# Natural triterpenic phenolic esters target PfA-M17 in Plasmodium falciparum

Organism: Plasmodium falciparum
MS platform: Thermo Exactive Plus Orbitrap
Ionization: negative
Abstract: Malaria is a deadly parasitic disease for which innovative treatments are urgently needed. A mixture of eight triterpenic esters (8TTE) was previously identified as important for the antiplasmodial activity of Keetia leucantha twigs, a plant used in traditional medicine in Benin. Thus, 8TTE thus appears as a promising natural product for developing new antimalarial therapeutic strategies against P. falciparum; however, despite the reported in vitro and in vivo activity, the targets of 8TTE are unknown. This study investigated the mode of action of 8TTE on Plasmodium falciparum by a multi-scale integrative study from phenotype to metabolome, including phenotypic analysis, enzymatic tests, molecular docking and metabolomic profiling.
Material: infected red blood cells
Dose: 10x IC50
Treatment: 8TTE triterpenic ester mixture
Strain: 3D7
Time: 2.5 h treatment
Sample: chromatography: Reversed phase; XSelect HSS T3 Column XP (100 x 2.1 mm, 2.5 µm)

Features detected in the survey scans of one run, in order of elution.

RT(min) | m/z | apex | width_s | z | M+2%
21.29 | 774.535 | 5.2e5 | 65 | - | -
21.30 | 399.285 | 1.7e6 | 6 | 1 | -
21.30 | 630.176 | 4.2e5 | 8 | 1 | -
21.31 | 431.311 | 1.2e6 | 5 | 1 | -
21.31 | 407.267 | 5.7e5 | 5 | - | -
21.31 | 368.327 | 4.4e5 | 6 | - | -
21.32 | 428.348 | 1.2e6 | 6 | - | -
21.32 | 404.304 | 1.2e6 | 5 | - | -
21.33 | 425.301 | 2.1e6 | 6 | 1 | -
21.33 | 384.253 | 9.4e5 | 5 | 1 | -
21.33 | 339.199 | 7.5e5 | 8 | 1 | -
21.33 | 697.644 | 4.8e5 | 6 | 1 | -
21.33 | 290.175 | 4.6e5 | 5 | - | -
21.34 | 474.395 | 1.1e6 | 6 | - | -
21.35 | 475.391 | 4.5e6 | 6 | 1 | 4
21.35 | 407.327 | 2.7e6 | 6 | 1 | -
21.35 | 526.457 | 2.1e6 | 19 | 1 | 7
21.35 | 519.398 | 6.7e5 | 6 | 1 | -
21.35 | 306.243 | 5.1e5 | 6 | - | -
21.36 | 439.353 | 5.6e5 | 6 | 1 | -
21.36 | 373.262 | 5.6e5 | 6 | 1 | -
21.37 | 397.306 | 4.6e6 | 7 | 1 | 3
21.37 | 423.321 | 2.8e6 | 7 | 1 | -
21.37 | 412.317 | 8.5e5 | 5 | 1 | -
21.38 | 272.222 | 2.8e6 | 5 | 1 | -
21.39 | 337.285 | 2.8e6 | 8 | 1 | -
21.39 | 617.383 | 1.6e6 | 11 | 1 | 9
21.39 | 495.343 | 1.5e6 | 6 | 1 | -
21.39 | 417.331 | 8.3e5 | 5 | 1 | -
21.39 | 411.359 | 7.9e5 | 10 | 1 | -
21.39 | 469.400 | 4.2e5 | 8 | - | -
21.40 | 769.676 | 2.2e6 | 5 | 1 | 14
21.40 | 357.311 | 1.6e6 | 6 | 1 | -
21.40 | 432.383 | 1.5e6 | 7 | 1 | -
21.40 | 401.337 | 9.5e5 | 7 | - | -
21.40 | 340.248 | 5.2e5 | 6 | - | -
21.40 | 415.301 | 5.0e5 | 3 | - | -
21.41 | 528.473 | 4.9e5 | 6 | 1 | -
21.42 | 639.566 | 1.7e6 | 5 | 1 | 8
21.42 | 342.264 | 4.6e5 | 6 | - | -
21.43 | 582.447 | 2.7e6 | 6 | 1 | 6
21.43 | 469.436 | 1.7e6 | 8 | 1 | -
21.43 | 418.290 | 1.1e6 | 7 | - | -
21.43 | 402.304 | 8.2e5 | 8 | - | -
21.43 | 473.322 | 7.9e5 | 6 | 1 | -
21.44 | 443.347 | 3.5e6 | 6 | 1 | -
21.44 | 297.254 | 4.5e5 | 6 | - | -
21.44 | 529.384 | 4.4e5 | 6 | 1 | -
21.45 | 445.327 | 7.6e5 | 6 | - | -
21.46 | 401.301 | 3.6e6 | 7 | - | -
21.46 | 339.301 | 4.8e5 | 8 | 1 | -
21.48 | 468.379 | 8.6e5 | 7 | 1 | -
21.48 | 481.363 | 7.5e5 | 12 | 1 | -
21.49 | 386.290 | 5.4e5 | 6 | - | -
21.50 | 427.373 | 4.6e5 | 5 | 1 | 21
21.51 | 459.335 | 5.2e5 | 5 | 1 | 28
21.52 | 488.410 | 3.4e6 | 6 | - | -
21.52 | 855.785 | 2.8e6 | 5 | 1 | 17
21.52 | 533.413 | 1.8e6 | 6 | 1 | -
21.52 | 532.417 | 9.7e5 | 6 | - | -
21.52 | 503.422 | 6.6e5 | 6 | 1 | -
21.53 | 773.532 | 1.1e6 | 67 | - | -
21.54 | 647.394 | 1.3e6 | 9 | 1 | 10
21.54 | 286.238 | 1.2e6 | 6 | 1 | -
21.54 | 346.240 | 1.1e6 | 5 | 1 | -
21.54 | 441.404 | 4.2e5 | 5 | 1 | -
21.55 | 522.282 | 5.3e5 | 5 | 1 | -
21.57 | 354.264 | 6.1e5 | 10 | 1 | -
21.58 | 324.254 | 1.2e6 | 6 | 1 | -
21.58 | 338.269 | 8.8e5 | 6 | 1 | -
21.58 | 373.270 | 7.4e5 | 6 | 1 | 14
21.58 | 266.212 | 5.7e5 | 6 | 1 | -
21.60 | 379.296 | 5.0e5 | 7 | 1 | -
21.62 | 459.307 | 4.2e5 | 6 | 1 | -
21.63 | 519.398 | 7.3e5 | 5 | 1 | -
21.64 | 475.391 | 3.5e6 | 5 | 1 | 3
21.64 | 455.421 | 1.1e6 | 5 | 1 | -
21.64 | 474.395 | 8.6e5 | 5 | - | -
21.64 | 435.322 | 7.1e5 | 6 | 1 | -
21.64 | 421.306 | 6.5e5 | 6 | 1 | -
21.64 | 836.534 | 4.7e5 | 60 | - | -
21.65 | 281.248 | 4.1e6 | 8 | 1 | -
21.65 | 428.312 | 2.6e6 | 6 | 1 | -
21.65 | 272.222 | 1.1e6 | 5 | 1 | -
21.65 | 624.432 | 9.9e5 | 5 | 1 | 8
21.65 | 600.388 | 6.6e5 | 6 | 1 | 29
21.65 | 459.335 | 6.2e5 | 5 | 1 | 32
21.65 | 423.358 | 4.9e5 | 5 | 1 | -
21.69 | 359.291 | 3.0e6 | 13 | 1 | -
21.70 | 299.269 | 1.3e6 | 13 | 1 | -
21.70 | 445.327 | 5.0e5 | 6 | 1 | -
21.70 | 471.347 | 4.9e5 | 5 | 1 | -
21.72 | 385.343 | 2.0e6 | 5 | 1 | -
21.72 | 427.317 | 4.4e5 | 17 | 1 | -
21.73 | 500.277 | 6.0e5 | 5 | 1 | -
21.74 | 382.296 | 6.4e5 | 6 | 1 | -
21.74 | 492.405 | 4.8e5 | 7 | 1 | -
21.75 | 385.307 | 8.9e5 | 6 | 1 | -
21.75 | 469.400 | 6.5e5 | 6 | 1 | -
21.77 | 484.375 | 8.1e5 | 6 | 1 | -
21.78 | 521.395 | 1.0e6 | 6 | 1 | -
21.78 | 468.332 | 6.3e5 | 7 | 1 | -
21.79 | 334.238 | 1.3e6 | 6 | 1 | -
21.79 | 624.433 | 7.4e5 | 5 | 1 | -
21.79 | 600.388 | 4.5e5 | 5 | 1 | 34
21.80 | 434.290 | 5.7e5 | 8 | 1 | -
21.81 | 485.359 | 1.7e6 | 6 | 1 | 5
21.81 | 384.254 | 7.5e5 | 5 | 1 | -
21.82 | 455.348 | 7.1e5 | 7 | 1 | -
21.83 | 406.343 | 8.9e5 | 9 | 1 | -
21.84 | 311.270 | 4.8e5 | 5 | 1 | -
21.86 | 455.384 | 1.7e6 | 24 | 1 | -
21.87 | 317.211 | 7.2e5 | 24 | 1 | -
21.87 | 373.306 | 4.5e5 | 6 | 1 | -
21.88 | 415.353 | 1.9e6 | 11 | 1 | -
21.88 | 413.338 | 5.3e5 | 9 | - | -
21.88 | 498.353 | 5.1e5 | 7 | 1 | -
21.90 | 488.410 | 3.1e6 | 6 | - | -
21.90 | 411.322 | 3.1e6 | 6 | 1 | -
21.90 | 855.785 | 2.5e6 | 5 | 1 | 16
21.90 | 533.413 | 1.6e6 | 6 | 1 | 5
21.90 | 532.417 | 8.3e5 | 6 | - | -
21.90 | 503.422 | 5.8e5 | 6 | 1 | -
21.91 | 765.681 | 8.9e5 | 4 | 1 | 10
21.92 | 783.692 | 1.1e6 | 4 | 1 | 12
21.92 | 337.285 | 6.0e5 | 6 | 1 | -
21.93 | 400.306 | 2.9e6 | 6 | 1 | 3
21.93 | 391.273 | 2.5e6 | 5 | 1 | 30
21.93 | 483.379 | 1.1e6 | 6 | 1 | -
21.93 | 443.347 | 4.6e5 | 6 | 1 | -
21.96 | 471.379 | 2.1e6 | 7 | 1 | 5
21.96 | 447.335 | 1.4e6 | 6 | 1 | 75
21.96 | 339.301 | 6.5e5 | 6 | 1 | -
21.96 | 429.332 | 6.3e5 | 7 | 1 | -
21.96 | 455.420 | 4.2e5 | 5 | 1 | -
21.97 | 370.259 | 6.6e5 | 5 | 1 | -
21.97 | 497.395 | 5.8e5 | 7 | 1 | -
21.99 | 395.363 | 6.9e5 | 8 | 1 | -
22.00 | 354.264 | 7.5e5 | 7 | 1 | -
22.01 | 466.364 | 7.5e5 | 6 | 1 | -
22.01 | 395.291 | 4.4e5 | 8 | 1 | -
22.05 | 482.395 | 4.3e5 | 6 | 1 | -
22.08 | 568.504 | 6.0e5 | 16 | 1 | -
22.11 | 387.322 | 7.6e5 | 13 | - | -
22.12 | 357.311 | 6.2e5 | 11 | 1 | -
22.16 | 469.436 | 5.6e5 | 6 | 1 | -
22.17 | 599.319 | 5.0e5 | 6 | 1 | -
22.18 | 526.458 | 1.6e6 | 6 | 1 | 5
22.18 | 457.400 | 1.0e6 | 7 | 1 | 11
22.20 | 326.269 | 8.0e5 | 6 | 1 | -
22.21 | 311.295 | 3.1e6 | 12 | 1 | 2
22.21 | 492.405 | 8.0e5 | 12 | 1 | -
22.22 | 299.201 | 4.6e5 | 5 | 1 | -
22.23 | 441.369 | 1.2e6 | 8 | 1 | -
22.24 | 417.325 | 6.0e5 | 7 | 1 | 30
22.24 | 381.348 | 4.7e5 | 7 | 1 | -
22.24 | 524.298 | 4.3e5 | 6 | 1 | -
22.25 | 337.285 | 9.5e5 | 6 | 1 | -
22.26 | 511.303 | 7.0e5 | 6 | 1 | -
22.28 | 448.306 | 3.0e6 | 6 | 1 | 5
22.31 | 345.275 | 4.1e6 | 6 | 1 | 2
22.31 | 447.335 | 2.2e6 | 6 | 1 | 28
22.31 | 400.306 | 1.8e6 | 6 | 1 | 3
22.32 | 372.254 | 6.9e5 | 6 | 1 | -
22.33 | 469.400 | 5.6e5 | 7 | 1 | -
22.34 | 269.248 | 6.4e5 | 8 | 1 | -
22.35 | 401.337 | 5.0e5 | 8 | 1 | -
22.36 | 395.363 | 4.7e5 | 8 | 1 | -
22.37 | 457.400 | 2.2e6 | 7 | 1 | 4
22.39 | 469.364 | 1.9e6 | 6 | 1 | 4
22.39 | 445.319 | 5.8e5 | 6 | 1 | 22
22.40 | 466.364 | 5.8e5 | 6 | 1 | -
